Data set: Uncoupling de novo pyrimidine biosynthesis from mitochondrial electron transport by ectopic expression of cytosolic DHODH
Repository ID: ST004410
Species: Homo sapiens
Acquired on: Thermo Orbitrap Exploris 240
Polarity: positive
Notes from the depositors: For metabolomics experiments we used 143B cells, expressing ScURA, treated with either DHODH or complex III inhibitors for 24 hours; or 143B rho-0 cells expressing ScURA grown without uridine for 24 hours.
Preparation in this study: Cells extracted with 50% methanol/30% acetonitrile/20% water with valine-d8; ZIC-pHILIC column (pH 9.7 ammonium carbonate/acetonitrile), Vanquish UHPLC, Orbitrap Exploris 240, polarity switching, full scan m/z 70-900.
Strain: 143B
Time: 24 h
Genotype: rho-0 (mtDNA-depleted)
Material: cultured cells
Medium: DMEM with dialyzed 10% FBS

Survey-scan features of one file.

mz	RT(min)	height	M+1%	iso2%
375.199	7.27	1.8e5	-	-
725.725	7.27	1.8e5	-	-
115.123	7.27	1.6e5	-	-
364.702	7.27	1.2e5	-	-
545.182	7.27	1.1e5	-	-
240.099	7.27	1.1e5	-	-
97.991	7.27	1.0e5	-	-
64.778	7.27	9.2e4	-	-
258.093	7.29	7.3e5	-	-
151.096	7.29	4.3e5	-	-
309.129	7.29	3.8e5	-	-
258.135	7.29	3.8e5	-	-
258.169	7.29	3.6e5	-	-
277.084	7.29	3.6e5	-	-
405.635	7.29	3.3e5	-	-
408.644	7.29	3.3e5	-	-
71.073	7.29	2.9e5	-	-
86.096	7.29	1.8e5	-	-
302.074	7.29	1.7e5	-	-
178.107	7.29	1.6e5	-	-
695.725	7.29	1.0e5	-	-
241.155	7.30	3.7e5	-	-
470.202	7.30	3.5e5	-	-
226.926	7.30	3.2e5	-	-
427.160	7.30	3.0e5	-	-
468.622	7.30	6.9e4	-	-
147.076	7.32	5.8e5	-	-
397.646	7.32	3.0e5	-	-
258.132	7.32	2.5e5	-	-
258.033	7.32	1.6e5	-	-
258.155	7.32	1.5e5	-	-
126.136	7.32	1.2e5	-	-
237.196	7.32	1.1e5	-	-
258.188	7.32	1.1e5	-	-
224.113	7.32	7.1e4	-	-
128.071	7.32	6.8e4	-	-
251.124	7.34	7.1e5	-	-
389.180	7.34	2.6e5	-	-
605.173	7.34	1.3e5	-	-
245.107	7.34	1.2e5	-	-
240.144	7.34	1.2e5	-	-
91.052	7.34	1.1e5	-	-
70.023	7.34	8.6e4	-	-
170.058	7.35	4.6e5	-	-
172.116	7.35	3.0e5	-	-
133.074	7.35	2.8e5	-	-
338.051	7.35	2.8e5	-	-
306.181	7.35	2.5e5	-	-
179.091	7.35	1.3e5	-	-
111.092	7.35	1.3e5	-	-
332.186	7.35	1.2e5	-	-
92.059	7.35	1.1e5	-	-
156.981	7.35	9.0e4	-	-
70.065	7.35	8.5e4	-	-
445.165	7.35	6.0e4	-	-
91.058	7.37	7.1e5	-	-
298.064	7.37	1.2e5	-	-
328.187	7.37	1.2e5	-	-
400.051	7.37	9.8e4	-	-
215.094	7.37	8.8e4	-	-
174.128	7.37	7.5e4	-	-
386.169	7.38	5.5e5	16	-
230.096	7.38	3.1e5	-	-
688.115	7.38	1.8e5	-	-
317.193	7.38	1.2e5	-	-
225.196	7.38	1.1e5	-	-
216.066	7.38	9.5e4	-	-
335.095	7.40	2.9e5	-	-
250.051	7.40	2.3e5	-	-
132.073	7.40	1.8e5	-	-
176.092	7.40	1.7e5	-	-
406.132	7.40	1.6e5	-	-
129.062	7.40	1.6e5	-	-
176.066	7.40	1.3e5	-	-
212.088	7.40	1.1e5	-	-
406.213	7.40	1.0e5	-	-
609.158	7.40	1.0e5	-	-
405.190	7.40	7.4e4	-	-
448.143	7.40	7.3e4	-	-
587.176	7.41	4.2e5	-	-
194.102	7.41	2.4e5	-	-
235.634	7.41	2.2e5	-	-
365.105	7.41	1.5e5	-	-
343.165	7.41	9.1e4	-	-
176.971	7.41	7.1e4	-	-
708.081	7.41	5.5e4	-	-
666.134	7.43	5.8e5	33	11
686.098	7.43	5.0e5	31	-
106.086	7.43	3.2e5	-	-
322.143	7.43	1.9e5	-	-
198.048	7.43	1.5e5	-	-
158.165	7.43	1.0e5	-	-
297.242	7.43	8.0e4	-	-
680.480	7.43	5.7e4	-	-
83.060	7.44	9.5e5	-	-
405.209	7.44	7.9e5	-	-
352.055	7.44	3.4e5	-	-
217.129	7.44	2.1e5	-	-
298.097	7.44	1.3e5	-	-
89.107	7.44	1.3e5	-	-
